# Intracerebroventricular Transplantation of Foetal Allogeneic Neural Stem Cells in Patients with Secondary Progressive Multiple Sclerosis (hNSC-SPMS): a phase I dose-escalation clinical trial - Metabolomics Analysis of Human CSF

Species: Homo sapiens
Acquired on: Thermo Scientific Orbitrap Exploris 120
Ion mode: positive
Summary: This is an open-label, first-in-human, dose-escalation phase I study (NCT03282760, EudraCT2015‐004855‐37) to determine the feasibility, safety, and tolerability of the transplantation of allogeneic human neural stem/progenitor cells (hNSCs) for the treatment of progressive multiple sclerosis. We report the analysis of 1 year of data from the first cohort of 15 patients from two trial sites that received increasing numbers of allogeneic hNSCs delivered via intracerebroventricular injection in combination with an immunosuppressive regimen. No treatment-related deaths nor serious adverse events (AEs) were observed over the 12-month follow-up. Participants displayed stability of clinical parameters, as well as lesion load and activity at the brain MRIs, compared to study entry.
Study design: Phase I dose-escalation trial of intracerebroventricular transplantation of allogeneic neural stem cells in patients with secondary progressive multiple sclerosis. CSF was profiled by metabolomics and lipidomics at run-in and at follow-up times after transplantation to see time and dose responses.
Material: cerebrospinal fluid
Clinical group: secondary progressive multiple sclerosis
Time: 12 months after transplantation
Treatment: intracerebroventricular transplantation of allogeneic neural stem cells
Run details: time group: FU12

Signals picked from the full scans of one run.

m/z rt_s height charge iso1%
448.2907 60 1.8e5 - -
303.2530 60 8.8e4 - -
110.5218 60 6.8e4 - -
255.2319 60 2.3e5 - -
341.2687 60 8.6e4 - -
110.5216 61 6.3e4 - -
87.0442 62 7.4e4 - -
466.1272 62 5.4e4 - -
199.9879 62 1.7e5 - -
149.9560 62 5.6e5 - -
292.3757 62 5.3e5 - -
303.8837 62 4.4e5 - -
291.3780 62 1.5e5 - -
100.0141 62 1.5e5 - -
261.8913 62 1.3e5 - -
254.3778 62 9.1e4 - -
148.9584 62 5.9e4 - -
244.9981 63 5.2e5 1 9
90.5071 63 4.5e5 - -
255.3755 63 3.7e5 - -
266.8835 63 3.3e5 - -
275.8888 63 3.0e5 - -
221.9821 63 2.8e5 - -
203.9715 63 2.7e5 - -
190.9875 63 2.4e5 - -
128.9509 63 2.2e5 - -
214.9875 63 1.9e5 - -
126.9717 63 1.9e5 - -
137.9876 63 1.7e5 - -
262.0134 63 1.6e5 - -
186.9926 63 1.5e5 - -
259.4019 63 1.4e5 - -
259.9978 63 1.3e5 - -
170.9817 63 1.3e5 - -
142.9665 63 1.3e5 - -
108.5177 63 1.3e5 - -
217.0032 63 1.3e5 - -
169.9773 63 1.2e5 - -
219.9665 63 1.2e5 - -
252.8860 63 1.1e5 - -
101.5089 63 1.1e5 - -
246.3700 63 1.0e5 - -
214.0035 63 1.0e5 - -
270.9099 63 9.9e4 - -
283.3701 63 9.5e4 - -
264.3808 63 8.9e4 - -
119.5280 63 8.7e4 - -
201.9559 63 7.8e4 - -
265.8859 63 6.4e4 - -
234.9693 63 6.4e4 - -
154.9669 63 5.9e4 - -
173.9775 63 5.3e4 - -
302.8861 63 5.2e4 - -
205.9620 63 4.9e4 - -
187.9596 63 4.9e4 - -
113.5281 63 5.3e4 - -
197.9848 63 1.0e5 - -
110.5219 63 8.9e4 - -
101.0118 63 5.9e4 - -
151.0965 64 1.8e5 - -
218.1387 64 1.5e5 - -
90.0085 64 1.5e5 - -
168.0631 64 7.4e4 - -
175.0478 64 6.3e4 - -
467.8014 64 6.2e4 - -
173.0784 64 7.1e5 - -
153.0659 64 5.2e5 1 8
283.2632 64 2.2e5 1 23
355.0699 64 1.2e5 - -
99.0139 64 2.4e5 - -
174.9567 65 6.0e4 - -
702.2140 65 5.4e4 - -
129.0660 65 9.8e4 - -
91.0060 65 1.7e5 - -
154.0498 66 4.8e4 - -
109.5155 66 4.6e4 - -
99.0138 66 2.4e5 - -
90.0085 67 1.2e5 - -
250.9907 67 7.1e4 - -
189.9617 67 1.0e5 - -
204.9852 67 1.1e5 - -
230.9848 67 6.4e4 - -
91.0276 67 5.9e4 - -
217.9566 67 2.4e5 - -
91.5048 67 1.4e5 - -
209.9641 67 9.9e4 - -
176.0318 68 5.4e4 - -
194.0424 68 5.2e4 - -
112.5198 68 4.8e4 - -
204.0267 68 9.4e4 - -
344.2149 68 7.1e4 - -
233.9798 68 6.6e4 - -
233.9835 68 4.8e4 - -
116.0528 68 1.9e5 - -
360.3190 68 7.7e4 - -
207.9723 68 6.3e4 - -
167.0554 69 1.8e5 - -
100.0113 69 6.6e5 - -
463.1308 69 8.6e5 - -
465.1271 69 2.0e5 - -
362.2255 69 6.2e4 - -
131.9037 69 4.8e4 - -
81.5206 70 3.3e5 - -
110.5219 70 8.3e4 - -
90.0084 70 1.1e5 - -
99.0138 71 2.4e5 - -
244.9981 71 1.4e5 - -
90.0085 71 1.3e5 - -
155.0028 72 1.3e5 - -
262.0134 72 5.7e4 - -
110.5218 73 8.9e4 - -
116.9621 73 5.0e4 - -
90.0085 73 1.3e5 - -
99.0138 73 2.1e5 - -
147.0553 73 8.7e4 - -
110.5219 74 9.5e4 - -
341.3051 74 1.1e5 - -
239.2369 74 9.5e4 - -
485.8121 74 6.2e4 - -
234.9470 75 6.3e4 - -
101.0599 76 5.2e4 - -
99.0139 76 2.5e5 - -
99.5313 77 1.0e5 - -
78.9990 78 5.6e4 - -
464.1304 78 2.7e5 - -
90.0085 79 1.4e5 - -
125.9864 79 7.0e4 - -
367.1500 80 9.4e4 - -
99.0138 80 2.2e5 - -
120.0237 81 6.1e4 - -
84.0809 81 1.3e5 - -
110.5218 81 7.8e4 - -
169.9603 81 6.2e4 - -
265.2526 81 5.5e4 - -
131.9744 82 1.6e5 - -
90.0085 82 1.3e5 - -
99.0138 82 2.0e5 - -
143.0396 82 8.7e4 - -
262.0922 83 6.6e4 - -
101.0963 83 1.5e5 - -
299.0793 83 5.7e4 - -
99.0138 84 2.3e5 - -
176.0134 84 9.0e4 - -
70.0125 84 1.6e5 - -
153.9485 84 1.0e5 - -
110.5218 84 7.2e4 - -
79.0179 85 2.4e5 - -
158.0029 86 3.8e5 - -
101.0600 86 5.5e4 - -
110.5218 87 8.2e4 - -
148.0185 87 5.7e4 - -
120.0809 88 3.3e5 1 9
99.0138 88 2.5e5 - -
130.0081 88 7.8e4 - -
110.5218 88 7.4e4 - -
87.0806 89 2.4e5 - -
87.0041 89 2.4e5 - -
391.0912 89 1.1e5 - -
110.5218 90 6.6e4 - -
224.0632 90 1.3e5 - -
173.0807 91 5.7e4 - -
101.0599 91 6.0e4 - -
100.0759 92 4.0e5 - -
167.9634 92 1.0e5 - -
99.0138 93 2.4e5 - -
110.5219 93 9.8e4 - -
171.9591 93 4.9e4 - -
99.0138 94 2.4e5 - -
135.0805 94 5.0e4 - -
151.9497 95 1.5e5 - -
125.0711 95 5.8e4 - -
99.0139 96 2.3e5 - -
110.5219 96 7.3e4 - -
110.5218 98 6.8e4 - -
110.5218 99 6.2e4 - -
292.3758 100 6.8e5 - -
275.8888 100 4.1e5 - -
255.3755 100 3.5e5 - -
291.3781 100 1.6e5 - -
252.8860 100 1.3e5 - -
264.3808 100 1.0e5 - -
148.9584 100 8.5e4 - -
110.5217 100 6.3e4 - -
170.4693 100 6.2e4 - -
101.0118 100 4.6e4 - -
112.5197 100 4.6e4 - -
171.9930 100 7.9e5 1 4
149.9560 100 6.9e5 - -
303.8838 100 6.9e5 - -
148.9770 100 6.1e5 - -
199.9879 100 5.6e5 1 5
130.9665 100 5.6e5 - -
114.9717 100 3.8e5 - -
266.8835 100 3.4e5 - -
156.9661 100 3.4e5 - -
200.9722 100 2.1e5 - -
204.9668 100 1.9e5 - -
259.4019 100 1.5e5 - -
261.8913 100 1.1e5 - -
159.9618 100 1.1e5 - -
